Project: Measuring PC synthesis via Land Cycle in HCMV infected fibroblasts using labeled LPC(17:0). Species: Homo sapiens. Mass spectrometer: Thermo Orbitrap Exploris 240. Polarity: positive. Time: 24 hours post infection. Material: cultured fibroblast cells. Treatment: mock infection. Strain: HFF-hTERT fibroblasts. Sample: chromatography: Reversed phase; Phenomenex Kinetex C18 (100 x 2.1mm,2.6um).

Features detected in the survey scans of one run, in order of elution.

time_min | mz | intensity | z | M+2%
5.65 | 299.0616 | 8.0e4 | - | -
5.65 | 455.3145 | 5.7e4 | - | -
5.66 | 368.4250 | 4.3e5 | 1 | -
5.68 | 702.2128 | 5.3e5 | 1 | 31
5.68 | 780.5926 | 1.7e5 | 2 | -
5.68 | 483.3468 | 1.4e5 | 1 | -
5.68 | 718.5008 | 1.2e5 | 1 | -
5.68 | 677.5820 | 1.2e5 | 1 | -
5.68 | 750.5271 | 9.8e4 | - | -
5.69 | 825.6764 | 6.1e5 | 1 | 11
5.69 | 808.6499 | 6.6e4 | - | -
5.70 | 486.4153 | 1.9e5 | - | -
5.70 | 724.5117 | 1.0e5 | - | -
5.70 | 1125.6881 | 8.9e4 | - | -
5.70 | 342.3365 | 7.7e4 | - | -
5.70 | 494.4565 | 5.7e4 | - | -
5.70 | 462.3789 | 5.3e4 | - | -
5.72 | 407.2767 | 2.0e5 | 1 | -
5.72 | 394.3469 | 1.9e5 | 1 | -
5.72 | 385.2948 | 1.7e5 | - | -
5.72 | 353.3025 | 6.2e4 | - | -
5.73 | 809.6138 | 1.5e5 | 2 | -
5.75 | 883.7178 | 5.0e5 | 1 | 14
5.75 | 423.3232 | 2.9e5 | 1 | -
5.75 | 441.3550 | 1.7e5 | - | -
5.75 | 616.4628 | 1.5e5 | 1 | -
5.75 | 419.3729 | 6.2e4 | - | -
5.76 | 684.5615 | 5.1e5 | 1 | -
5.76 | 372.2567 | 7.7e4 | - | -
5.76 | 838.6348 | 7.4e4 | 2 | -
5.77 | 336.3260 | 1.0e5 | 1 | -
5.77 | 494.3603 | 6.9e4 | - | -
5.77 | 1151.7040 | 5.1e4 | 1 | -
5.79 | 240.2686 | 4.6e5 | 1 | -
5.79 | 480.4410 | 7.4e4 | 1 | -
5.80 | 640.5355 | 4.6e5 | 1 | -
5.80 | 941.7599 | 2.6e5 | 1 | 21
5.80 | 674.5042 | 1.6e5 | 1 | -
5.80 | 496.4127 | 8.1e4 | - | -
5.80 | 363.1566 | 7.3e4 | - | -
5.80 | 719.6291 | 6.7e4 | - | -
5.80 | 867.6551 | 6.4e4 | 2 | -
5.80 | 325.3101 | 6.1e4 | - | -
5.81 | 417.2742 | 2.3e5 | 1 | 36
5.81 | 383.3156 | 9.5e4 | - | -
5.84 | 807.5499 | 8.6e4 | 1 | -
5.84 | 486.4515 | 7.1e4 | - | -
5.84 | 897.1770 | 6.6e4 | - | -
5.84 | 412.3189 | 5.9e4 | - | -
5.84 | 407.3131 | 5.8e4 | - | -
5.85 | 596.5094 | 3.0e5 | 1 | -
5.85 | 999.8020 | 2.0e5 | 1 | -
5.85 | 500.4050 | 1.1e5 | - | -
5.85 | 1372.7948 | 8.0e4 | 1 | -
5.85 | 540.5349 | 6.1e4 | - | -
5.87 | 266.2841 | 2.2e5 | 1 | -
5.87 | 436.3424 | 7.4e4 | - | -
5.87 | 558.4210 | 5.8e4 | - | -
5.88 | 1169.7144 | 4.6e5 | 1 | 27
5.88 | 490.3890 | 4.4e5 | 1 | -
5.88 | 429.2400 | 4.4e5 | 1 | 10
5.88 | 435.3216 | 4.2e5 | 1 | -
5.88 | 1191.6961 | 2.3e5 | 1 | -
5.88 | 261.1484 | 1.7e5 | - | -
5.88 | 750.5996 | 1.1e5 | - | -
5.88 | 537.1914 | 9.5e4 | - | -
5.88 | 1057.8437 | 8.2e4 | - | -
5.88 | 737.6243 | 7.4e4 | - | -
5.88 | 377.1959 | 6.6e4 | - | -
5.88 | 454.3737 | 6.0e4 | - | -
5.88 | 301.1410 | 5.6e4 | - | -
5.88 | 445.2867 | 5.0e4 | - | -
5.90 | 464.3733 | 5.3e5 | 1 | -
5.90 | 491.4570 | 1.8e5 | - | -
5.90 | 443.2897 | 1.5e5 | - | -
5.90 | 259.1903 | 1.0e5 | - | -
5.90 | 833.5659 | 9.7e4 | 1 | -
5.90 | 542.4261 | 9.5e4 | - | -
5.90 | 438.3343 | 9.5e4 | - | -
5.90 | 430.3888 | 7.8e4 | - | -
5.90 | 402.3575 | 6.5e4 | - | -
5.90 | 625.2363 | 6.3e4 | - | -
5.90 | 422.3264 | 5.8e4 | - | -
5.91 | 472.4359 | 4.2e5 | 1 | -
5.91 | 1356.8000 | 3.3e5 | 1 | 41
5.91 | 393.2974 | 2.6e5 | 1 | -
5.91 | 476.3944 | 2.6e5 | 1 | -
5.91 | 401.3414 | 2.3e5 | 1 | -
5.91 | 552.4832 | 2.2e5 | 1 | -
5.91 | 1378.7820 | 2.0e5 | 1 | -
5.91 | 701.3865 | 1.6e5 | - | -
5.91 | 536.1651 | 1.1e5 | - | -
5.91 | 425.3237 | 1.1e5 | 1 | -
5.91 | 504.4622 | 1.0e5 | - | -
5.91 | 560.4881 | 9.8e4 | - | -
5.91 | 722.5326 | 9.4e4 | - | -
5.91 | 458.4203 | 8.4e4 | - | -
5.91 | 383.3310 | 8.2e4 | - | -
5.91 | 420.3681 | 6.1e4 | - | -
5.92 | 345.3362 | 3.5e5 | 1 | -
5.92 | 757.5943 | 1.4e5 | 1 | -
5.92 | 814.6027 | 9.4e4 | - | -
5.92 | 819.5582 | 6.8e4 | - | -
5.92 | 796.5463 | 5.4e4 | - | -
5.92 | 782.5324 | 5.2e4 | - | -
5.94 | 571.3966 | 3.2e5 | 1 | -
5.94 | 369.3515 | 1.3e5 | - | -
5.94 | 414.4305 | 1.1e5 | - | -
5.94 | 566.4413 | 1.0e5 | - | -
5.94 | 508.1882 | 9.0e4 | - | -
5.94 | 355.0699 | 8.9e4 | - | -
5.94 | 1063.7968 | 6.4e4 | - | -
5.95 | 795.6659 | 2.7e5 | 1 | -
5.95 | 1201.6980 | 1.5e5 | - | -
5.95 | 642.2101 | 1.5e5 | - | -
5.95 | 579.3494 | 8.8e4 | - | -
5.95 | 760.6077 | 8.1e4 | - | -
5.95 | 700.5717 | 7.5e4 | - | -
5.95 | 588.3544 | 6.8e4 | - | -
5.95 | 607.3282 | 5.7e4 | - | -
5.96 | 1197.6833 | 3.6e5 | 1 | 27
5.96 | 599.3457 | 2.0e5 | 2 | -
5.96 | 508.4571 | 9.4e4 | - | -
5.96 | 1219.7088 | 8.8e4 | - | -
5.96 | 474.3788 | 7.5e4 | - | -
5.96 | 762.5631 | 7.2e4 | - | -
5.96 | 1192.6704 | 6.8e4 | - | -
5.96 | 610.3371 | 6.0e4 | - | -
5.96 | 1223.6810 | 5.1e4 | - | -
5.98 | 1019.7704 | 1.6e5 | - | -
5.98 | 386.2723 | 1.2e5 | - | -
5.98 | 814.5579 | 5.7e4 | - | -
5.98 | 433.2500 | 5.4e4 | - | -
5.99 | 889.4974 | 4.9e5 | 1 | -
5.99 | 853.7073 | 4.5e5 | 1 | 17
5.99 | 647.5120 | 6.9e4 | - | -
5.99 | 700.8670 | 6.5e4 | - | -
6.01 | 911.4794 | 2.6e5 | 1 | -
6.01 | 967.6315 | 1.9e5 | 1 | -
6.01 | 962.6763 | 1.6e5 | 1 | -
6.01 | 385.2737 | 1.6e5 | 1 | -
6.01 | 996.6456 | 1.6e5 | 1 | -
6.01 | 867.5154 | 1.2e5 | 1 | -
6.01 | 387.3469 | 1.1e5 | - | -
6.01 | 1018.6276 | 8.4e4 | - | -
6.01 | 453.2248 | 7.7e4 | - | -
6.01 | 849.5043 | 6.0e4 | - | -
6.02 | 409.3287 | 1.9e5 | - | -
6.02 | 329.2426 | 1.5e5 | - | -
6.02 | 369.3362 | 1.3e5 | - | -
6.02 | 546.4879 | 8.3e4 | - | -
6.02 | 465.3550 | 6.9e4 | - | -
6.03 | 439.4621 | 5.5e5 | 1 | -
6.03 | 675.6755 | 5.3e5 | 1 | -
6.03 | 321.3151 | 5.0e5 | 1 | -
6.03 | 489.3127 | 3.3e5 | 1 | -
6.03 | 975.7444 | 2.3e5 | - | -
6.03 | 323.2255 | 1.7e5 | - | -
6.03 | 708.4885 | 1.5e5 | - | -
6.03 | 303.3046 | 1.4e5 | - | -
6.03 | 459.2006 | 1.3e5 | - | -
6.03 | 391.2132 | 1.3e5 | - | -
6.03 | 383.2833 | 1.2e5 | - | -
6.03 | 492.4257 | 1.2e5 | - | -
6.03 | 519.4884 | 1.2e5 | - | -
6.03 | 376.2977 | 8.9e4 | - | -
6.03 | 836.5423 | 8.8e4 | 1 | -
6.03 | 697.4658 | 8.5e4 | - | -
6.03 | 841.4976 | 8.1e4 | - | -
6.03 | 760.5481 | 8.1e4 | - | -
6.03 | 751.5669 | 8.1e4 | - | -
6.03 | 488.3761 | 6.4e4 | - | -
6.03 | 458.3052 | 5.6e4 | - | -
6.03 | 747.5360 | 5.2e4 | - | -
6.05 | 911.7491 | 3.7e5 | 1 | 14
6.05 | 381.1672 | 2.1e5 | 1 | -
6.05 | 1156.7373 | 1.3e5 | - | -
6.05 | 878.7789 | 1.2e5 | 1 | -
6.05 | 593.5977 | 9.3e4 | - | -
6.05 | 527.1878 | 7.6e4 | - | -
6.05 | 621.6288 | 7.5e4 | 1 | -
6.05 | 296.2946 | 7.2e4 | - | -
6.05 | 590.4332 | 7.0e4 | - | -
6.05 | 751.6034 | 5.8e4 | - | -
6.06 | 385.3465 | 1.4e5 | 1 | -
6.06 | 792.5740 | 1.2e5 | - | -
6.06 | 492.3893 | 9.7e4 | - | -
6.06 | 749.5517 | 8.7e4 | - | -
6.06 | 860.5420 | 8.7e4 | 1 | -
6.06 | 523.2992 | 8.4e4 | - | -
6.06 | 772.5476 | 6.7e4 | 1 | -
6.06 | 824.5419 | 5.4e4 | - | -
6.06 | 433.2983 | 5.2e4 | - | -
6.06 | 718.5301 | 5.2e4 | - | -
6.06 | 770.5316 | 5.0e4 | - | -
6.07 | 579.4018 | 5.3e5 | 1 | -
6.07 | 541.4460 | 2.3e5 | 1 | -
6.07 | 886.5579 | 2.3e5 | 1 | -
6.07 | 585.4833 | 1.9e5 | 1 | -
6.07 | 425.3388 | 1.6e5 | 1 | -
6.07 | 891.5097 | 1.6e5 | 1 | -
6.07 | 631.4152 | 1.2e5 | - | -
6.07 | 913.4946 | 9.7e4 | - | -
6.07 | 367.3360 | 9.4e4 | - | -
6.07 | 288.9219 | 8.0e4 | - | -
6.07 | 621.3863 | 7.5e4 | 1 | -
6.07 | 1104.8705 | 5.6e4 | - | -
6.09 | 425.3624 | 4.4e5 | 1 | -
6.09 | 931.7176 | 4.2e5 | 1 | -
6.09 | 640.5506 | 2.2e5 | 1 | -
6.09 | 673.5273 | 2.1e5 | 1 | -
6.09 | 1022.6605 | 1.7e5 | 1 | 19
6.09 | 606.4491 | 1.6e5 | 1 | -
6.09 | 674.5043 | 1.1e5 | 1 | -
6.09 | 953.7038 | 1.1e5 | 1 | -
6.09 | 1044.6429 | 8.4e4 | - | -
6.09 | 650.4754 | 7.9e4 | - | -
6.09 | 338.2842 | 7.6e4 | - | -
6.09 | 648.4055 | 6.3e4 | - | -
6.09 | 405.2999 | 6.1e4 | - | -
6.09 | 869.5289 | 5.0e4 | - | -
6.10 | 969.7912 | 2.0e5 | 1 | -
6.10 | 425.1742 | 7.0e4 | - | -
6.10 | 821.6371 | 5.1e4 | - | -
6.12 | 776.5793 | 6.1e5 | 1 | 12
6.12 | 719.5692 | 2.3e5 | 1 | -
6.12 | 812.5427 | 2.1e5 | 1 | -
6.12 | 798.5631 | 9.8e4 | 1 | -
6.12 | 720.5167 | 7.2e4 | 1 | -
6.12 | 741.5510 | 6.7e4 | - | -
6.12 | 818.5896 | 6.0e4 | 1 | -
6.13 | 817.4979 | 1.8e5 | 1 | -
6.13 | 839.4796 | 9.1e4 | - | -
6.13 | 399.2637 | 6.3e4 | - | -
6.13 | 764.5429 | 6.0e4 | 1 | -
6.14 | 769.4984 | 7.8e4 | 1 | -
6.14 | 867.5146 | 6.2e4 | - | -
6.14 | 863.5611 | 6.1e4 | - | -
6.16 | 887.6917 | 3.8e5 | 1 | 19
6.16 | 1027.8332 | 9.7e4 | 1 | -
6.16 | 514.4206 | 6.9e4 | - | -
6.17 | 934.6388 | 2.3e5 | 1 | 21
6.17 | 1244.7838 | 1.4e5 | 1 | -
6.17 | 1010.6611 | 1.1e5 | 1 | -
6.17 | 661.5276 | 7.8e4 | 1 | -
6.17 | 488.4673 | 5.1e4 | - | -
6.18 | 1293.7471 | 5.8e4 | 1 | -
6.20 | 865.4953 | 5.6e5 | 1 | 14
6.20 | 547.5196 | 2.2e5 | 1 | -
6.20 | 803.5213 | 1.9e5 | 1 | -
6.20 | 933.4824 | 1.4e5 | 1 | -
6.20 | 862.5580 | 9.1e4 | - | -
6.20 | 679.5979 | 8.9e4 | 1 | -
6.20 | 445.3054 | 8.5e4 | - | -
6.20 | 532.4359 | 5.5e4 | - | -
6.20 | 922.6522 | 5.3e4 | - | -
6.21 | 821.5318 | 5.3e5 | 1 | -
6.21 | 850.2499 | 5.1e5 | 1 | 49
6.21 | 339.2893 | 3.7e5 | - | -
6.21 | 385.2738 | 2.6e5 | 1 | -
6.21 | 268.2998 | 1.5e5 | - | -
6.21 | 508.3689 | 1.3e5 | - | -
6.21 | 478.4101 | 1.1e5 | 1 | -
6.21 | 927.4655 | 5.6e4 | - | -
6.21 | 869.5095 | 5.6e4 | - | -
6.21 | 824.5998 | 5.4e4 | - | -
6.23 | 843.6657 | 2.6e5 | 1 | -
6.23 | 750.5640 | 1.6e5 | 1 | -
6.23 | 226.2529 | 1.3e5 | - | -
6.23 | 523.3395 | 5.6e4 | - | -
6.23 | 540.4026 | 5.1e4 | - | -
6.24 | 1040.6716 | 4.8e5 | 1 | 20
6.24 | 1062.6536 | 3.1e5 | 1 | 16
6.24 | 774.5636 | 1.8e5 | 1 | -
6.24 | 676.4909 | 1.2e5 | 1 | -
6.24 | 790.5586 | 8.9e4 | 1 | -
6.24 | 773.5322 | 5.0e4 | - | -
6.25 | 1181.7508 | 2.4e5 | 1 | 34
6.25 | 1203.7328 | 1.6e5 | 1 | -
6.25 | 795.5139 | 1.3e5 | 1 | -
6.25 | 357.3000 | 8.9e4 | - | -
6.27 | 520.4360 | 5.8e5 | 1 | -
6.27 | 814.5587 | 1.0e5 | 1 | -
6.27 | 819.5142 | 8.6e4 | 1 | -
6.27 | 664.5355 | 6.8e4 | - | -
6.27 | 721.5852 | 6.0e4 | - | -
6.27 | 342.2718 | 5.5e4 | - | -
6.27 | 504.4167 | 4.8e4 | - | -
6.28 | 441.2976 | 4.2e5 | 1 | -
6.28 | 507.3655 | 4.0e5 | - | -
6.28 | 716.2288 | 1.6e5 | 1 | 39
6.28 | 506.4203 | 1.1e5 | 1 | -
6.28 | 664.4909 | 7.2e4 | 1 | -
6.28 | 421.3288 | 7.0e4 | - | -
6.28 | 425.3389 | 6.4e4 | - | -
6.28 | 399.3469 | 5.1e4 | - | -
6.29 | 717.5535 | 2.1e5 | 1 | -
6.29 | 845.5299 | 1.7e5 | 1 | -
6.29 | 857.5137 | 1.1e5 | 1 | -
6.29 | 841.5776 | 9.8e4 | - | -
6.29 | 722.5326 | 9.2e4 | - | -
6.29 | 746.5326 | 8.4e4 | - | -
6.29 | 623.5033 | 7.7e4 | - | -
6.29 | 852.5583 | 7.7e4 | 1 | -
6.29 | 867.5113 | 7.3e4 | 1 | -
6.29 | 581.4538 | 5.4e4 | - | -
6.29 | 387.2894 | 5.2e4 | - | -
6.31 | 864.5736 | 2.5e5 | 1 | -
6.31 | 799.6399 | 2.0e5 | 1 | -
6.31 | 900.5585 | 1.2e5 | 1 | -
6.31 | 575.5031 | 9.6e4 | 1 | -
6.31 | 905.5139 | 8.3e4 | 1 | -
6.31 | 1047.8019 | 7.1e4 | - | -
6.32 | 876.5583 | 3.4e5 | 1 | -
6.32 | 881.5139 | 2.7e5 | 1 | -
6.32 | 850.6155 | 1.8e5 | 1 | -
6.32 | 869.5292 | 1.7e5 | 1 | -
6.32 | 504.4259 | 1.6e5 | 1 | -
6.32 | 903.4953 | 1.1e5 | - | -
6.32 | 835.5323 | 5.5e4 | - | -
6.33 | 1090.6661 | 3.4e5 | 1 | 20
6.33 | 721.6448 | 2.9e5 | 1 | 13
6.33 | 599.5033 | 2.8e5 | 1 | -
6.33 | 1072.6558 | 2.5e5 | 1 | -
6.33 | 341.2685 | 2.3e5 | - | -
6.33 | 1006.6658 | 1.8e5 | 1 | -
6.33 | 1114.6464 | 1.8e5 | 1 | -
6.33 | 859.5323 | 1.6e5 | 1 | -
6.33 | 1104.6176 | 1.5e5 | 1 | -
6.33 | 520.5087 | 1.1e5 | - | -
6.33 | 1089.6700 | 9.8e4 | - | -
6.33 | 801.5828 | 7.0e4 | - | -
6.33 | 1134.6737 | 6.8e4 | - | -
6.33 | 420.2187 | 6.3e4 | - | -
6.33 | 588.5197 | 4.9e4 | - | -
6.35 | 771.5138 | 3.1e5 | 1 | -
6.35 | 1041.7031 | 1.2e5 | - | -
6.35 | 1062.6327 | 1.2e5 | - | -
6.35 | 749.5318 | 1.2e5 | 1 | -
6.35 | 793.4956 | 1.1e5 | - | -
6.35 | 804.6111 | 1.1e5 | 1 | -
6.35 | 766.5585 | 1.1e5 | - | -
6.35 | 680.5222 | 9.8e4 | 1 | -
6.35 | 1068.6848 | 9.2e4 | - | -
6.35 | 544.4571 | 9.1e4 | - | -
6.35 | 313.2736 | 8.9e4 | - | -
6.35 | 1131.6364 | 8.7e4 | 1 | -
6.35 | 1108.6295 | 8.3e4 | - | -
6.35 | 705.5537 | 6.6e4 | - | -
6.35 | 842.5894 | 5.7e4 | - | -
6.35 | 588.5104 | 5.6e4 | - | -
6.35 | 471.4045 | 5.3e4 | - | -
6.35 | 252.2685 | 5.0e4 | - | -
6.35 | 1176.6169 | 4.9e4 | - | -
6.36 | 395.3496 | 2.8e5 | 1 | -
6.36 | 373.3676 | 1.2e5 | - | -
6.36 | 765.5122 | 8.7e4 | - | -
6.36 | 1003.7753 | 8.1e4 | 1 | -
6.38 | 697.5249 | 5.5e5 | 1 | 11
6.38 | 488.3945 | 2.4e5 | 1 | -
6.38 | 572.4883 | 2.2e5 | - | -
6.38 | 926.5739 | 1.3e5 | 1 | -
6.38 | 816.5741 | 1.1e5 | 1 | -
6.38 | 878.6188 | 9.8e4 | - | -
6.38 | 931.5306 | 8.7e4 | - | -
6.38 | 900.6007 | 8.7e4 | - | -
6.38 | 493.3499 | 7.2e4 | - | -
6.39 | 534.4517 | 7.2e4 | - | -
6.40 | 625.5188 | 6.1e5 | 1 | -
6.40 | 885.5476 | 4.8e5 | 1 | 18
6.40 | 929.5110 | 3.4e5 | 1 | -
6.40 | 755.6136 | 1.4e5 | - | -
6.40 | 877.6347 | 7.5e4 | - | -
6.40 | 997.4989 | 7.1e4 | 1 | -
6.40 | 536.5036 | 6.4e4 | - | -
6.40 | 933.5254 | 5.5e4 | - | -
6.40 | 986.6681 | 5.3e4 | - | -
6.40 | 455.3133 | 5.2e4 | - | -
6.42 | 748.5482 | 2.4e5 | - | -
6.42 | 421.3652 | 1.6e5 | 1 | -
6.42 | 800.5796 | 1.2e5 | - | -
6.42 | 433.3312 | 1.1e5 | 1 | -
6.43 | 494.4047 | 1.1e5 | - | -
6.43 | 399.3833 | 9.0e4 | - | -
6.43 | 900.6308 | 7.5e4 | 1 | -
6.43 | 421.2850 | 6.3e4 | - | -
6.44 | 775.5476 | 5.1e5 | 1 | 13
6.44 | 819.5113 | 4.3e5 | 1 | 9
6.44 | 959.7495 | 2.1e5 | 1 | -
6.44 | 757.5368 | 1.6e5 | 1 | -
6.44 | 734.4962 | 1.2e5 | 1 | -
6.44 | 887.4983 | 1.2e5 | 1 | -
6.44 | 876.6310 | 1.1e5 | - | -
6.44 | 578.4988 | 1.0e5 | - | -
6.44 | 876.6674 | 7.2e4 | - | -
6.44 | 881.4814 | 6.3e4 | - | -
6.44 | 437.3602 | 6.0e4 | - | -
6.46 | 749.5516 | 1.0e5 | - | -
6.46 | 738.5639 | 8.1e4 | 1 | -
6.47 | 366.3730 | 4.2e5 | 1 | -
